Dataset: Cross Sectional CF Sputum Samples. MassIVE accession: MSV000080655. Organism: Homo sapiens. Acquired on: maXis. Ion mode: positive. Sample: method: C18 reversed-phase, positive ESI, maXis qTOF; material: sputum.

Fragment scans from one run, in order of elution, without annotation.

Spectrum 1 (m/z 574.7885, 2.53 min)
**Strong, above 20% of base peak** 497.7381, 449.2228, 252.1286, 155.0705, 127.0702
**Weak, below 20%** 546.2709, 539.2684, 498.7833, 467.6949, 372.2437, 349.1800, 243.1360, 118.0712, 112.0743

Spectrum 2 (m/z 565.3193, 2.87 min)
**Strong, above 20% of base peak** 556.3130, 548.3106, 488.2837, 419.2276, 396.2222, 339.1970, 335.2043, 335.1534, 322.1696, 266.1063, 244.1193, 226.1084, 209.0843, 208.0955

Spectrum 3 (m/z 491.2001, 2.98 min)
**Strong, above 20% of base peak** 436.1823, 225.1117, 215.1276, 203.0903, 201.1167, 197.1161, 173.1172, 133.0473, 110.0544
**Weak, below 20%** 344.1202, 270.1331, 251.0108, 174.1180, 86.0777

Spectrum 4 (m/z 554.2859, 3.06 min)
**Strong, above 20% of base peak** 554.2863, 443.2263, 425.7326, 425.2077, 416.1399, 348.1571, 213.1123, 198.1158
**Weak, below 20%** 496.2249, 460.4406, 419.2480, 304.1554, 173.1244, 167.9709

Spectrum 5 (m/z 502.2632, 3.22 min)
**Strong, above 20% of base peak** 502.2647, 264.1356, 263.1306, 240.1272, 223.0935, 207.1035, 136.0606, 129.0864, 86.0791
**Weak, below 20%** 311.1709, 300.1468, 254.1451, 102.0430, 83.0431

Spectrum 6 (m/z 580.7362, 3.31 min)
**Strong, above 20% of base peak** 455.1770, 346.1211, 310.1871, 279.1255, 259.0851, 216.0871, 148.0467
**Weak, below 20%** 363.1617, 360.0978, 309.6784, 302.1271, 276.1150, 130.0386, 84.0267

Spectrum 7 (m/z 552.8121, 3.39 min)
**Strong, above 20% of base peak** 281.1715, 280.1283, 279.1256, 184.1178
**Weak, below 20%** 513.2983, 452.2316, 406.1953, 257.1513, 233.1453, 226.1372, 217.0700, 129.0884, 120.0656, 86.0836

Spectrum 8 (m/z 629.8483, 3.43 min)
**Strong, above 20% of base peak** 629.8549, 409.2759, 406.7358, 358.2084, 310.1864, 292.0907, 280.1323, 279.1270, 275.0872, 204.0829
**Weak, below 20%** 544.2814, 309.6852, 301.6689, 205.0883

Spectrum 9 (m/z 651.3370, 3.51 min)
**Strong, above 20% of base peak** 544.2710, 467.2411, 337.0972, 331.1739, 280.1278, 279.1264
**Weak, below 20%** 641.3297, 547.7908, 530.7798, 380.1941, 379.7013, 283.1355, 266.1406, 204.0706

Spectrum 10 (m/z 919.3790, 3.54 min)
**Strong, above 20% of base peak** 919.3848, 204.0742, 203.0919
**Weak, below 20%** 916.6354, 876.6606, 775.1890, 686.2534, 603.2327, 505.2589, 498.7383, 332.0777, 204.1008, 198.0764, 138.0436

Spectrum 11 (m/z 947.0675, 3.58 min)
**Strong, above 20% of base peak** 944.9755, 943.9843, 905.4040, 204.0760, 203.0919
**Weak, below 20%** 942.8998, 807.2335, 803.6398, 716.4390, 709.8510, 473.7242, 326.1418, 168.0533, 138.0413

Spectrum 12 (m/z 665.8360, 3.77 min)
**Strong, above 20% of base peak** 504.2077, 430.1986, 376.1855, 280.1339, 279.1265, 267.1228, 237.1135, 187.1032
**Weak, below 20%** 601.1894, 441.2322, 412.2640, 375.6960, 230.1069, 188.0338

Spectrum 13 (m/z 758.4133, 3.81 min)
**Strong, above 20% of base peak** 288.1477, 187.0959
**Weak, below 20%** 758.4026, 665.8613, 665.3716, 637.3694, 615.8162, 615.3279, 528.3375, 494.7685, 289.1494, 188.0974, 185.1526, 86.0793

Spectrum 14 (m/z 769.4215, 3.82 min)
**Strong, above 20% of base peak** 769.4113, 766.4182, 765.4202, 764.4189, 586.3018, 585.2987, 323.1640
**Weak, below 20%** 767.4285, 587.3105, 585.3816, 528.3323, 423.2582, 390.6824, 246.0645

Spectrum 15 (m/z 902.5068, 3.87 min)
**Strong, above 20% of base peak** 902.5089, 204.0789
**Weak, below 20%** 803.4207, 564.5690, 475.2406, 392.0058, 316.3221, 274.0879, 270.1817, 230.0975, 229.1434, 211.0982, 191.0690, 169.0442

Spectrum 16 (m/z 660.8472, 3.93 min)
**Strong, above 20% of base peak** 473.2366, 472.2536, 459.2429, 458.2332, 431.2444, 430.2389, 424.7315, 424.2251, 423.7212, 377.1848, 376.1805, 375.1994, 359.1717, 331.1674

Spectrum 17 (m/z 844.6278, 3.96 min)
**Strong, above 20% of base peak** 614.3860, 229.1450
**Weak, below 20%** 837.7892, 767.2829, 749.2955, 705.3581, 703.8513, 696.7390, 635.0798, 426.8933, 413.1840, 230.1455, 227.0826, 189.1146

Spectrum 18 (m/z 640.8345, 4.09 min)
**Strong, above 20% of base peak** 264.1317, 263.1299
**Weak, below 20%** 586.3030, 585.2944, 428.2340, 427.2350, 408.2213, 323.1772, 263.7977, 216.0929, 201.0845, 187.0992, 102.0379, 101.0602

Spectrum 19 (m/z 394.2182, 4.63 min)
**Strong, above 20% of base peak** 209.1042, 135.0650
**Weak, below 20%** 382.2126, 314.0214, 303.8884, 284.0806, 253.1123, 225.0802, 184.9037, 179.0254, 166.8929, 150.1163, 149.0100, 136.0792

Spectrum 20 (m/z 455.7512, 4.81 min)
**Strong, above 20% of base peak** 373.1399, 316.1237, 288.1245, 259.0989, 229.1438, 169.1187
**Weak, below 20%** 404.0509, 360.9017, 345.1519, 230.1553, 229.2090, 184.8415, 143.1044, 86.0782

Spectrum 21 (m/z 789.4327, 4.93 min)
**Strong, above 20% of base peak** 486.2321, 229.1446
**Weak, below 20%** 682.3533, 668.3597, 651.3432, 650.3459, 555.2676, 538.2625, 523.2913, 487.2373, 459.2326, 458.2408, 373.1461, 230.1502

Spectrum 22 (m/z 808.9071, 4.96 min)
**Strong, above 20% of base peak** 486.2304, 229.1435
**Weak, below 20%** 800.4089, 487.2448, 474.9758, 459.2386, 458.2335, 374.1371, 373.1495, 230.1508, 216.0872, 134.9845, 131.0635, 95.0288

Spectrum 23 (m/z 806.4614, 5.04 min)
**Strong, above 20% of base peak** 487.2318, 229.1452
**Weak, below 20%** 704.3109, 682.3552, 672.8012, 668.3612, 555.2603, 458.0502, 306.0580, 232.1134, 220.7821, 213.1715, 193.1439, 136.0582

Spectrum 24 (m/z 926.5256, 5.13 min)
**Strong, above 20% of base peak** 924.0111, 923.0106, 922.1105, 922.0121
**Weak, below 20%** 924.9813, 681.8295, 619.9031, 584.8466, 560.0208, 406.2917, 310.1198, 307.1233, 129.0929, 86.0781

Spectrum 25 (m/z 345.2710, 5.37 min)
**Strong, above 20% of base peak** 226.2067
**Weak, below 20%** 307.0258, 277.0778, 247.0730, 238.9199, 226.2509, 223.1220, 205.0364, 181.0180, 180.0243, 134.9890, 133.0144, 113.0425, 105.0186

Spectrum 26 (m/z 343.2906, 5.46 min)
**Strong, above 20% of base peak** 240.2223
**Weak, below 20%** 242.2380, 241.2261, 240.2763, 226.2153, 223.1133, 215.0015, 183.1606, 181.0930, 154.9237, 139.9165, 123.1056, 115.9893, 109.0847

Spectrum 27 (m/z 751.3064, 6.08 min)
**Strong, above 20% of base peak** 438.1921, 437.1894
**Weak, below 20%** 453.1624, 440.7311, 439.1945, 392.8491, 387.0158, 364.1379, 337.0998, 329.0456, 328.0222, 285.2244, 184.0585, 136.0571

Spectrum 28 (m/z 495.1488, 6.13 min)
**Strong, above 20% of base peak** 438.1918, 437.1897, 311.2520
**Weak, below 20%** 439.1923, 374.1829, 355.0716, 312.2553, 293.1585, 219.1987, 210.9886, 203.0089, 113.0213, 107.0713, 84.0629

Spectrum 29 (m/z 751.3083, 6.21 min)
**Strong, above 20% of base peak** 438.1889, 437.1886
**Weak, below 20%** 631.0245, 565.2311, 497.2526, 461.0420, 439.1882, 438.2653, 365.1666, 337.0974, 242.1387, 237.8947, 130.0888, 86.0855

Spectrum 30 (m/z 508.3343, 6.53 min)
**Strong, above 20% of base peak** 325.2692, 184.0625
**Weak, below 20%** 449.1793, 338.2614, 326.2784, 233.2174, 186.0686, 185.0551, 177.0413, 136.1024, 124.9846, 124.8300, 104.0918, 88.0186

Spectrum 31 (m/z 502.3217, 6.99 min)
**Strong, above 20% of base peak** 444.2486, 443.2498, 314.2669, 313.2656
**Weak, below 20%** 485.2029, 459.2486, 247.0513, 239.2305, 191.0666, 173.0153, 162.0109, 154.9970, 104.0888, 95.0668

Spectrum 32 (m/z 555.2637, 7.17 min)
**Strong, above 20% of base peak** 555.2670, 464.2185, 463.2144, 198.9639
**Weak, below 20%** 496.2778, 384.2440, 365.1172, 271.1665, 251.0165, 221.0718, 218.9899, 216.9736, 133.0671, 96.0626

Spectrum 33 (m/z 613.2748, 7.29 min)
**Strong, above 20% of base peak** 338.1007, 337.0967, 335.1179, 301.1347
**Weak, below 20%** 556.3428, 445.1572, 341.2865, 339.0988, 336.1285, 265.2766, 198.9671, 196.8556, 196.1756, 138.0412

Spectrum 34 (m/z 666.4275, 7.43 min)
**Strong, above 20% of base peak** 546.3496, 184.0620
**Weak, below 20%** 606.4010, 553.1593, 551.2953, 489.2733, 487.2726, 459.2071, 362.2397, 311.2831, 162.0436, 104.0968, 78.0857, 67.0805

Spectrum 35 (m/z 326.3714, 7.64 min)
**Strong, above 20% of base peak** 326.3699, 186.2104
**Weak, below 20%** 306.0896, 268.2563, 187.2108, 185.8403, 184.1893, 160.1009, 137.1110, 135.0307, 124.0759, 102.0722, 58.9200, 48.9636

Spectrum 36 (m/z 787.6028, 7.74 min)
**Strong, above 20% of base peak** 605.5522, 184.0605
**Weak, below 20%** 787.6007, 603.5236, 558.3055, 465.2375, 362.9329, 350.2636, 325.1270, 206.0028, 168.0921, 168.0251, 86.0782, 81.9614

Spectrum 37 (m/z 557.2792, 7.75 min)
**Strong, above 20% of base peak** 557.2773, 466.2414, 465.2327, 216.9716, 198.9648
**Weak, below 20%** 539.0929, 499.3295, 484.2398, 356.0726, 226.9422, 199.1132, 176.0612, 125.0789, 104.0887

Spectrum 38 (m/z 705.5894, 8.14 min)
**Strong, above 20% of base peak** 184.0610
**Weak, below 20%** 655.8732, 655.8071, 509.2664, 365.2958, 343.2116, 332.9625, 299.0767, 286.0442, 230.9701, 185.0678, 184.1934, 108.0694, 97.0823

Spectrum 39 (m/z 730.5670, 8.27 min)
**Strong, above 20% of base peak** 184.0637
**Weak, below 20%** 667.4808, 589.5449, 466.3159, 345.8315, 340.2870, 338.2666, 337.2703, 335.3574, 305.2728, 151.9929, 138.8906, 135.1023, 86.0782

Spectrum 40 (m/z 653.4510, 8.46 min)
**Strong, above 20% of base peak** 349.2059
**Weak, below 20%** 535.2552, 534.3634, 534.2440, 350.9447, 350.2598, 350.2139, 349.0628, 338.0948, 337.0926, 295.1568, 184.0640, 176.0534, 143.1021

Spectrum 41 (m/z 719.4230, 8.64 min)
**Strong, above 20% of base peak** 719.4277, 184.0615
**Weak, below 20%** 634.3550, 540.4682, 428.9133, 280.2538, 249.1367, 226.9453, 185.0629, 163.1338, 159.0587, 142.1049, 98.9012, 86.0708

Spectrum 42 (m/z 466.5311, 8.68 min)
**Strong, above 20% of base peak** 466.5290
**Weak, below 20%** 420.1274, 419.7526, 333.1039, 252.9099, 239.1442, 212.1569, 182.8736, 176.0506, 170.9625, 155.0027, 109.0887, 101.0462, 85.0848

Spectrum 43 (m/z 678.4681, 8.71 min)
**Strong, above 20% of base peak** 184.0627
**Weak, below 20%** 678.4633, 390.6615, 351.2174, 351.1764, 337.1053, 314.2682, 268.2870, 264.2580, 186.0762, 156.1261, 140.0552, 131.0202, 86.0800

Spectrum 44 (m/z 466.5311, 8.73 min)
**Strong, above 20% of base peak** 466.5285
**Weak, below 20%** 423.2260, 351.2270, 315.0193, 313.2927, 294.3054, 280.2970, 226.8524, 170.9652, 168.9850, 154.9942, 144.9703, 140.0575, 85.0831

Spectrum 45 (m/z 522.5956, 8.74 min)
**Strong, above 20% of base peak** 522.5924
**Weak, below 20%** 469.2611, 467.2651, 467.2350, 445.1031, 408.0447, 394.9915, 351.0526, 339.2787, 336.1515, 263.1667, 260.0222, 202.1205, 105.0035

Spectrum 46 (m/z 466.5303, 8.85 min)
**Strong, above 20% of base peak** 466.5276, 242.2788
**Weak, below 20%** 429.3125, 423.2241, 262.8507, 221.1664, 217.1492, 212.2323, 177.0994, 170.9678, 133.0694, 123.1033, 121.0910, 80.9295

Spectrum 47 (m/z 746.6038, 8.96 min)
**Strong, above 20% of base peak** 184.0623
**Weak, below 20%** 746.6022, 744.5773, 709.3666, 683.4882, 605.5563, 526.3245, 361.2721, 321.1103, 250.1672, 185.0639, 135.1000, 122.0425, 86.0782

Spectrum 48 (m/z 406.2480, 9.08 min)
**Strong, above 20% of base peak** 406.2505, 196.1012
**Weak, below 20%** 404.0430, 399.4488, 390.2176, 266.1583, 264.2612, 211.1178, 197.1027, 184.0559, 164.9289, 134.0805, 119.0685, 67.0805

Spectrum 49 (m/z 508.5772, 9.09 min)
**Strong, above 20% of base peak** 508.5825
**Weak, below 20%** 506.2520, 489.9082, 450.2599, 431.4820, 377.1732, 353.8143, 278.1279, 270.9538, 264.9565, 255.2772, 177.0942, 154.9930, 124.0692

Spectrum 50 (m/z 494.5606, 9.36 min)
**Strong, above 20% of base peak** 494.5641
**Weak, below 20%** 375.2915, 304.3011, 286.0342, 272.2874, 268.2903, 252.8798, 242.2781, 234.9420, 202.0414, 193.1027, 184.8799, 181.0796, 162.0412

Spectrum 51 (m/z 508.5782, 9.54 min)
**Strong, above 20% of base peak** 508.5774
**Weak, below 20%** 506.1991, 482.1780, 400.4075, 365.3116, 340.2612, 272.3107, 203.1283, 184.9743, 184.8782, 170.9629, 151.0021, 118.0692, 103.9875

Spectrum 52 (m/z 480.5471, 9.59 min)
**Strong, above 20% of base peak** 480.5457
**Weak, below 20%** 474.3568, 419.2524, 339.1837, 310.2112, 240.2249, 239.0770, 229.0859, 225.2267, 201.1496, 168.0226, 162.0110, 155.0010, 148.0071

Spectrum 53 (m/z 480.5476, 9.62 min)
**Strong, above 20% of base peak** 480.5460
**Weak, below 20%** 313.2895, 284.0307, 243.2850, 227.1881, 212.1572, 196.0841, 184.8776, 183.0379, 177.0811, 173.0748, 162.0388, 109.0847, 89.0364

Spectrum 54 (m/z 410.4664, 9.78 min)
**Strong, above 20% of base peak** 410.4666, 301.1371
**Weak, below 20%** 356.2867, 325.2846, 319.3210, 272.0874, 266.2622, 264.9857, 216.9133, 207.0913, 195.9810, 189.0029, 184.1935, 81.0584

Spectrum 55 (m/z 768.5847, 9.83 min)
**Strong, above 20% of base peak** 184.0623
**Weak, below 20%** 711.4930, 707.4879, 431.2181, 426.7466, 337.0983, 294.9349, 245.8312, 198.8414, 185.0619, 170.9732, 155.1664, 146.9665, 81.0512

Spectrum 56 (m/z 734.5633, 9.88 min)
**Strong, above 20% of base peak** 184.0603
**Weak, below 20%** 522.9865, 439.2008, 421.8855, 349.2335, 342.7698, 321.9208, 290.9503, 260.9493, 230.8976, 169.8389, 132.0234, 124.9833, 97.9524

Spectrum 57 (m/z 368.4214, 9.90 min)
**Strong, above 20% of base peak** 368.4185
**Weak, below 20%** 325.3280, 308.3026, 307.6990, 282.2679, 272.1074, 260.9627, 241.1472, 232.9658, 197.0737, 189.1043, 184.8770, 174.0519, 172.0929

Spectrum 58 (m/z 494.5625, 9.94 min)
**Strong, above 20% of base peak** 494.5608
**Weak, below 20%** 492.5459, 422.4701, 244.8359, 242.8382, 242.2659, 240.2526, 191.0200, 191.0007, 184.8740, 183.9131, 135.0677, 119.9344, 80.9314

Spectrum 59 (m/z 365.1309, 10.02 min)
**Strong, above 20% of base peak** 306.8134, 285.1740, 284.2850, 279.1432, 252.1139, 242.8384, 224.8745, 198.0570, 184.8850, 177.0386, 160.1009, 134.9891, 123.0394, 91.0380

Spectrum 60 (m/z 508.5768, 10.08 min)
**Strong, above 20% of base peak** 508.5770
**Weak, below 20%** 465.2383, 451.0695, 367.1709, 363.2162, 305.0570, 268.2930, 266.9889, 234.0101, 225.1456, 185.8752, 184.8727, 170.9650, 134.9899

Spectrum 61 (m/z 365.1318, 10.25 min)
**Strong, above 20% of base peak** 307.1099, 284.2922, 266.1684, 254.2399, 230.9795, 199.1584, 185.9110, 184.1532, 169.9584, 165.8905, 163.1366, 162.0389, 104.9813, 90.9604

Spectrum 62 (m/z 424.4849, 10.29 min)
**Strong, above 20% of base peak** 424.4806, 359.1440, 218.9076
**Weak, below 20%** 422.3318, 422.2582, 369.1779, 282.9259, 252.8689, 251.0815, 190.8879, 180.9812, 172.1057, 140.8917, 90.9604

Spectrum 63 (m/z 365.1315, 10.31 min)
**Strong, above 20% of base peak** 285.2869, 284.2863, 268.1084, 248.1059, 218.9463, 215.0717, 184.9609, 162.0592, 143.0905, 124.0783, 103.9916, 102.0784, 90.9566, 82.9237

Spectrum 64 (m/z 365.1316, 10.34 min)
**Strong, above 20% of base peak** 308.3062, 305.1414, 285.2846, 284.2884, 256.2537, 241.1195, 214.1223, 184.8816, 172.9443, 153.0785, 107.1004, 102.0703, 91.0287, 90.9576

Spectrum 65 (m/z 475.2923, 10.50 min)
**Strong, above 20% of base peak** 363.1631, 308.1045, 307.1016, 251.0372
**Weak, below 20%** 473.1867, 366.1541, 364.1711, 311.2649, 309.1075, 300.9871, 280.0500, 172.0061, 149.1310, 80.9257

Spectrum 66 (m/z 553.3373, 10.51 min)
**Strong, above 20% of base peak** 551.6257, 550.6245, 498.2752, 497.2760
**Weak, below 20%** 441.2152, 327.1974, 299.3560, 270.3121, 256.3130, 255.2256, 233.0255, 226.9387, 174.2112, 166.0896

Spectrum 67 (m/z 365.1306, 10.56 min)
**Strong, above 20% of base peak** 323.1543, 284.2747, 282.0969, 254.1220, 226.9390, 210.2269, 184.8819, 166.0694, 162.0410, 149.1167, 144.1288, 104.9892, 90.9602, 90.8654

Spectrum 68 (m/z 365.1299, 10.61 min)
**Strong, above 20% of base peak** 363.2202, 363.1339, 322.1053, 274.1245, 256.1454, 241.0299, 233.0690, 221.1047, 198.8555, 184.8728, 162.9919, 158.9541, 90.9576, 80.9278

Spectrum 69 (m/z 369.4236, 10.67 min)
**Strong, above 20% of base peak** 369.4239, 282.3062, 149.0634
**Weak, below 20%** 367.2971, 283.3120, 271.1600, 224.0912, 217.0467, 184.8740, 184.1583, 181.9554, 123.0747, 104.9872, 101.0442

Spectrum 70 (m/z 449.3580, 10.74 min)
**Strong, above 20% of base peak** 447.3424, 434.3120, 341.3625, 284.2980, 284.2623, 256.2557, 228.2238, 200.1909, 196.9595, 195.9675, 176.0616, 114.0788, 107.9519, 102.0764

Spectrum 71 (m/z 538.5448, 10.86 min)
**Strong, above 20% of base peak** 536.6021, 299.3001, 282.2722, 281.2866, 254.2769
**Weak, below 20%** 538.5427, 492.5454, 300.3007, 291.8292, 258.0000, 242.2734, 226.9435, 216.9135, 176.0598

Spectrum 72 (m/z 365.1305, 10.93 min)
**Strong, above 20% of base peak** 363.3503, 251.1244, 243.0932, 234.0688, 228.9148, 184.8801, 177.0444, 162.0442, 161.0006, 160.0208, 158.9512, 108.0325, 90.9578, 85.0613

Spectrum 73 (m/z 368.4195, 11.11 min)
**Strong, above 20% of base peak** 368.4200
**Weak, below 20%** 350.1635, 325.3230, 324.3223, 315.1044, 271.1591, 233.0902, 225.0926, 189.0906, 184.8743, 162.9828, 156.9846, 140.0530, 103.9936

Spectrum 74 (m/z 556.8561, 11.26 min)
**Strong, above 20% of base peak** 554.2878, 372.2251, 352.8035, 329.1723, 287.9879, 272.2681, 260.9209, 226.9429, 218.9079, 216.9445, 216.9101, 207.0887, 142.9287, 115.0555

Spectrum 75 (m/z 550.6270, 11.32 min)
**Strong, above 20% of base peak** 550.6234, 216.9145
**Weak, below 20%** 447.3913, 337.0884, 316.9872, 256.8834, 226.9404, 218.9750, 207.1940, 194.0235, 190.0115, 124.0691, 103.9892, 96.9004

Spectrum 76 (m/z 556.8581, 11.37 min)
**Strong, above 20% of base peak** 498.3665, 495.5623, 437.0999, 372.0178, 354.0053, 351.0380, 344.9931, 327.1985, 255.0614, 226.9433, 221.1578, 218.9079, 216.9119, 205.0367

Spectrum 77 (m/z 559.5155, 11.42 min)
**Strong, above 20% of base peak** 559.5160, 226.9461, 80.9298
**Weak, below 20%** 386.9898, 270.9515, 265.9096, 251.1214, 189.0882, 162.0388, 158.9568, 146.9982, 134.9872, 108.0636, 96.0630

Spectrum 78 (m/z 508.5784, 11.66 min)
**Strong, above 20% of base peak** 508.5780, 492.5500, 478.5264, 176.0548, 137.1156
**Weak, below 20%** 506.5676, 474.0102, 314.1238, 255.0549, 216.9150, 202.8873, 148.0724, 138.0391, 90.9584

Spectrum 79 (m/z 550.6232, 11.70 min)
**Strong, above 20% of base peak** 550.6262, 158.9498, 134.9900
**Weak, below 20%** 367.7350, 352.8871, 323.1042, 296.3187, 244.9214, 239.9903, 213.9995, 200.9350, 162.0318, 147.0035, 102.1242

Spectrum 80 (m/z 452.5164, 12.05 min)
**Strong, above 20% of base peak** 452.5150
**Weak, below 20%** 281.0367, 247.0358, 228.2502, 227.0833, 214.2414, 198.8498, 187.0158, 176.0535, 158.9555, 155.0005, 148.9204, 132.9733, 90.9547

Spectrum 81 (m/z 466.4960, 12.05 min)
**Strong, above 20% of base peak** 466.4944, 464.5182, 242.2414
**Weak, below 20%** 301.0399, 268.2872, 256.2471, 228.2201, 206.8769, 206.0314, 199.0069, 184.8742, 134.0054, 103.9904, 90.9599

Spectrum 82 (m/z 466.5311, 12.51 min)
**Strong, above 20% of base peak** 466.5303
**Weak, below 20%** 349.0516, 337.1035, 318.3518, 307.1967, 283.0831, 271.2780, 264.9015, 242.2701, 234.8780, 215.0364, 206.8900, 190.0045, 87.9589

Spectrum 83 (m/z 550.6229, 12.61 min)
**Strong, above 20% of base peak** 550.6250, 508.5418, 216.9182
**Weak, below 20%** 509.5472, 263.1534, 250.9879, 218.9095, 215.0302, 213.1481, 195.9512, 189.0326, 176.0500, 160.0151, 128.9843

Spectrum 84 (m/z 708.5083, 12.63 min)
**Strong, above 20% of base peak** 664.4573, 663.4518, 608.3888, 607.3845, 552.3263, 551.3254, 496.2633, 495.2606
**Weak, below 20%** 497.2579, 280.9660, 242.9125, 234.1652, 218.9113, 200.1085

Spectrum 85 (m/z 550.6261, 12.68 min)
**Strong, above 20% of base peak** 550.6288
**Weak, below 20%** 397.9446, 298.3481, 218.9124, 208.8784, 205.9086, 177.0493, 167.0292, 162.0384, 148.9664, 134.9900, 103.9914, 90.9565, 87.9571

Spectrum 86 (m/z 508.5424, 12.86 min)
**Strong, above 20% of base peak** 508.5408
**Weak, below 20%** 491.8946, 472.2415, 437.2325, 382.0883, 314.8640, 257.2152, 256.2526, 240.2277, 222.0395, 176.0523, 134.0020, 119.9865, 107.9620

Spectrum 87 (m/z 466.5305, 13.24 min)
**Strong, above 20% of base peak** 466.5306
**Weak, below 20%** 425.6875, 425.2131, 412.3085, 357.1802, 341.2957, 330.1862, 272.7862, 270.3045, 242.2788, 184.8781, 144.9680, 89.0457, 85.0849
